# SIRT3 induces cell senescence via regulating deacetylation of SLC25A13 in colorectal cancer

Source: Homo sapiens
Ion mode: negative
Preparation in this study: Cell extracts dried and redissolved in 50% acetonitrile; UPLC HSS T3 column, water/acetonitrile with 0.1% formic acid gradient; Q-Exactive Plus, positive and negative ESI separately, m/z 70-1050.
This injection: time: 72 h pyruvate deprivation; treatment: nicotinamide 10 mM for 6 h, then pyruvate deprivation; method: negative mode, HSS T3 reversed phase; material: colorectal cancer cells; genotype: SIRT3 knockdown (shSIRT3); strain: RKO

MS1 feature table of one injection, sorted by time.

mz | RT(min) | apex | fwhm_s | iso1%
377.1186 | 3.94 | 4.4e5 | 12 | -
243.1828 | 3.94 | 4.2e5 | 16 | -
94.0279 | 3.94 | 3.1e5 | 20 | -
478.8868 | 3.94 | 2.4e5 | 13 | -
536.0466 | 3.94 | 1.7e5 | 13 | -
603.0364 | 3.94 | 1.5e5 | 10 | -
327.0223 | 3.95 | 8.0e5 | 31 | 17
133.0488 | 3.95 | 7.7e5 | 21 | -
289.0532 | 3.95 | 6.1e5 | 22 | -
387.9937 | 3.95 | 3.7e5 | 21 | -
289.2263 | 3.95 | 2.4e5 | 18 | -
230.9585 | 3.95 | 1.9e5 | 12 | -
276.0545 | 3.95 | 1.7e5 | 11 | -
419.9653 | 3.95 | 1.5e5 | 16 | -
134.8633 | 3.97 | 1.2e6 | 53 | -
377.9544 | 3.97 | 9.8e5 | 48 | -
410.9729 | 3.97 | 7.9e5 | 30 | -
289.0498 | 3.97 | 6.8e5 | 22 | -
488.9154 | 3.97 | 6.4e5 | 24 | 27
359.9759 | 3.97 | 5.8e5 | 19 | -
418.0910 | 3.97 | 4.8e5 | 13 | -
502.8948 | 3.97 | 3.7e5 | 18 | -
288.9099 | 3.97 | 2.4e5 | 11 | -
84.9493 | 3.97 | 2.1e5 | 34 | -
400.9785 | 3.97 | 2.0e5 | 8 | -
573.0560 | 3.97 | 1.8e5 | 16 | -
480.8865 | 3.97 | 1.8e5 | 17 | -
675.9416 | 3.97 | 1.6e5 | 8 | -
390.9510 | 3.97 | 1.6e5 | 14 | -
482.8831 | 3.97 | 1.6e5 | 7 | -
451.9762 | 3.97 | 1.5e5 | 19 | -
112.9838 | 3.98 | 2.0e6 | 107 | -
332.9570 | 3.98 | 1.9e6 | 26 | 13
333.0927 | 3.98 | 1.6e6 | 22 | 12
244.0582 | 3.98 | 1.3e6 | 18 | -
340.9903 | 3.98 | 9.2e5 | 20 | -
140.0335 | 3.98 | 8.6e5 | 34 | -
490.9160 | 3.98 | 8.5e5 | 29 | 20
346.9815 | 3.98 | 7.8e5 | 24 | -
136.8614 | 3.98 | 6.5e5 | 50 | -
685.9710 | 3.98 | 6.5e5 | 16 | 33
319.0770 | 3.98 | 5.4e5 | 18 | 19
383.0566 | 3.98 | 5.3e5 | 16 | -
82.0280 | 3.98 | 5.0e5 | 18 | -
404.9733 | 3.98 | 4.9e5 | 38 | -
365.9282 | 3.98 | 4.3e5 | 20 | -
487.9066 | 3.98 | 3.9e5 | 32 | -
407.8962 | 3.98 | 3.3e5 | 34 | -
504.9109 | 3.98 | 3.3e5 | 18 | -
538.0461 | 3.98 | 3.1e5 | 12 | -
163.0232 | 3.98 | 2.7e5 | 51 | -
381.9943 | 3.98 | 2.2e5 | 8 | -
348.9789 | 3.98 | 1.9e5 | 7 | -
257.0401 | 3.98 | 1.8e5 | 6 | -
534.9189 | 3.98 | 1.7e5 | 5 | -
379.0357 | 3.98 | 1.7e5 | 13 | -
474.8999 | 3.98 | 1.5e5 | 7 | -
275.0510 | 4.00 | 1.4e6 | 18 | -
259.0560 | 4.00 | 1.4e6 | 21 | -
152.0335 | 4.00 | 1.3e6 | 24 | 6
367.9256 | 4.00 | 1.2e6 | 43 | -
373.9599 | 4.00 | 1.1e6 | 21 | 19
405.8991 | 4.00 | 1.0e6 | 41 | -
305.0613 | 4.00 | 9.3e5 | 15 | -
357.0538 | 4.00 | 6.4e5 | 23 | -
363.9313 | 4.00 | 5.3e5 | 22 | -
576.0177 | 4.00 | 4.5e5 | 16 | -
385.9678 | 4.00 | 4.1e5 | 17 | -
405.9812 | 4.00 | 3.7e5 | 26 | -
532.9047 | 4.00 | 3.0e5 | 22 | -
96.8356 | 4.00 | 2.9e5 | 9 | -
386.9752 | 4.00 | 2.4e5 | 17 | -
548.9001 | 4.00 | 2.4e5 | 12 | -
529.9184 | 4.00 | 2.2e5 | 17 | -
546.9214 | 4.00 | 2.2e5 | 14 | -
328.0776 | 4.00 | 2.0e5 | 6 | -
608.0276 | 4.00 | 1.8e5 | 9 | 44
122.0229 | 4.02 | 1.8e6 | 152 | -
127.0130 | 4.02 | 1.8e6 | 31 | -
546.6010 | 4.02 | 1.1e6 | 15 | 46
487.1301 | 4.02 | 8.9e5 | 8 | -
96.9582 | 4.02 | 7.7e5 | 245 | -
277.0667 | 4.02 | 6.7e5 | 19 | -
331.0770 | 4.02 | 3.8e5 | 23 | -
392.9869 | 4.02 | 3.7e5 | 19 | -
367.0615 | 4.02 | 3.5e5 | 21 | -
341.0282 | 4.02 | 3.2e5 | 13 | -
141.0175 | 4.02 | 3.2e5 | 322 | -
386.9956 | 4.02 | 3.2e5 | 14 | -
378.9618 | 4.02 | 3.2e5 | 30 | -
394.9444 | 4.02 | 3.0e5 | 17 | -
182.0443 | 4.02 | 2.4e5 | 24 | -
296.9802 | 4.02 | 1.8e5 | 8 | -
372.1047 | 4.02 | 1.6e5 | 27 | -
370.9301 | 4.02 | 1.6e5 | 7 | -
219.0497 | 4.02 | 1.6e5 | 6 | -
109.0276 | 4.02 | 1.5e5 | 8 | -
188.0994 | 4.02 | 1.5e5 | 6 | -
330.9612 | 4.02 | 1.5e5 | 6 | -
242.9413 | 4.03 | 3.8e5 | 14 | -
153.0287 | 4.03 | 3.3e5 | 33 | -
425.0685 | 4.03 | 3.2e5 | 3 | -
365.0458 | 4.03 | 2.6e5 | 10 | -
349.0512 | 4.03 | 2.5e5 | 23 | -
241.0456 | 4.03 | 2.4e5 | 7 | -
321.0945 | 4.03 | 2.4e5 | 15 | -
289.0883 | 4.03 | 2.3e5 | 23 | -
321.0564 | 4.03 | 1.9e5 | 9 | -
536.9197 | 4.03 | 1.6e5 | 8 | -
531.9176 | 4.03 | 1.5e5 | 14 | -
117.0174 | 4.05 | 1.5e6 | 6 | -
287.0508 | 4.05 | 3.6e5 | 12 | -
293.0613 | 4.05 | 2.9e5 | 22 | -
336.9535 | 4.05 | 2.2e5 | 19 | -
260.0595 | 4.05 | 1.9e5 | 19 | -
134.0453 | 4.07 | 1.9e6 | 5 | -
103.9183 | 4.07 | 1.2e6 | 15 | -
166.0492 | 4.07 | 2.0e5 | 248 | -
108.0436 | 4.07 | 1.7e5 | 7 | -
320.0610 | 4.08 | 5.3e5 | 16 | -
124.8927 | 4.10 | 1.6e5 | 77 | -
336.0858 | 4.12 | 2.9e5 | 13 | -
320.0908 | 4.17 | 1.6e6 | 19 | -
195.8093 | 4.20 | 3.4e5 | 39 | -
93.0327 | 4.20 | 1.5e5 | 243 | -
96.9677 | 4.25 | 1.6e6 | 76 | -
197.8064 | 4.27 | 4.2e5 | 48 | -
187.8718 | 4.27 | 1.7e5 | 58 | -
299.9179 | 4.27 | 1.6e5 | 67 | -
146.9641 | 4.28 | 2.9e5 | 81 | -
103.9184 | 4.30 | 1.8e6 | 17 | -
117.0175 | 4.33 | 1.5e6 | 21 | -
121.0276 | 4.35 | 1.6e6 | 33 | -
303.0822 | 4.37 | 1.7e5 | 19 | -
245.8936 | 4.40 | 2.6e5 | 58 | -
309.9869 | 4.40 | 1.8e5 | 13 | -
207.8353 | 4.42 | 6.2e5 | 49 | -
232.9298 | 4.43 | 4.8e5 | 243 | -
205.8382 | 4.45 | 6.0e5 | 54 | -
199.8034 | 4.45 | 2.1e5 | 37 | -
242.8862 | 4.45 | 2.0e5 | 64 | -
186.8960 | 4.47 | 3.1e5 | 69 | -
168.8854 | 4.47 | 2.1e5 | 75 | -
190.0705 | 4.48 | 6.5e5 | 22 | 12
243.8981 | 4.48 | 5.9e5 | 68 | -
217.8641 | 4.48 | 3.9e5 | 66 | -
178.9761 | 4.48 | 2.4e5 | 83 | -
239.9022 | 4.48 | 2.0e5 | 67 | -
197.9008 | 4.50 | 5.3e5 | 80 | -
435.1175 | 4.50 | 2.8e5 | 14 | -
199.8979 | 4.50 | 2.1e5 | 73 | -
96.8358 | 4.50 | 2.0e5 | 17 | -
328.8281 | 4.50 | 1.5e5 | 75 | -
134.0454 | 4.53 | 1.7e6 | 32 | -
318.0752 | 4.60 | 8.1e5 | 19 | -
226.9077 | 4.60 | 2.2e5 | 77 | -
209.8324 | 4.60 | 2.0e5 | 37 | -
215.8671 | 4.62 | 6.1e5 | 71 | -
212.8832 | 4.62 | 2.2e5 | 71 | -
124.8894 | 4.62 | 2.2e5 | 66 | -
195.9046 | 4.65 | 1.8e5 | 60 | -
157.8612 | 4.65 | 1.6e5 | 69 | -
121.0276 | 4.70 | 1.7e6 | 26 | -
115.0131 | 4.70 | 1.7e5 | 53 | -
469.7792 | 4.70 | 1.6e5 | 49 | -
136.9079 | 4.72 | 3.1e5 | 190 | -
235.1188 | 4.73 | 2.8e5 | 21 | -
141.9107 | 4.75 | 2.2e5 | 82 | -
329.8084 | 4.75 | 1.9e5 | 232 | -
187.9402 | 4.77 | 5.2e5 | 244 | -
96.8361 | 4.80 | 1.9e5 | 12 | -
125.0338 | 4.82 | 8.7e5 | 20 | -
320.8630 | 4.83 | 2.1e5 | 87 | -
241.8976 | 4.85 | 2.0e6 | 74 | -
346.0544 | 4.85 | 5.0e5 | 68 | -
188.0913 | 4.87 | 1.7e5 | 34 | -
188.9476 | 4.88 | 2.4e5 | 84 | -
117.0175 | 4.92 | 1.9e6 | 37 | -
218.0656 | 4.92 | 4.9e5 | 21 | -
512.7911 | 4.95 | 1.5e5 | 6 | -
216.8755 | 4.98 | 9.9e5 | 95 | -
292.1392 | 4.98 | 1.8e5 | 38 | -
134.0454 | 5.05 | 1.7e6 | 26 | -
134.0454 | 5.12 | 1.7e6 | 10 | -
117.0175 | 5.12 | 1.6e6 | 15 | -
662.0996 | 5.20 | 2.0e6 | 21 | 27
540.0517 | 5.20 | 7.7e5 | 19 | 18
121.0276 | 5.22 | 1.5e6 | 22 | -
347.0385 | 5.22 | 9.5e5 | 57 | -
96.8359 | 5.22 | 2.2e5 | 15 | -
588.0726 | 5.24 | 1.6e5 | 153 | -
199.8853 | 5.25 | 3.1e5 | 83 | -
511.7903 | 5.27 | 6.1e5 | 205 | -
211.8725 | 5.27 | 5.4e5 | 243 | -
213.8696 | 5.30 | 3.8e5 | 241 | -
197.8883 | 5.32 | 9.0e5 | 84 | -
331.0437 | 5.34 | 1.7e5 | 73 | -
160.0056 | 5.44 | 2.5e5 | 24 | -
370.0547 | 5.45 | 1.5e5 | 20 | -
701.0382 | 5.47 | 2.6e5 | 20 | 29
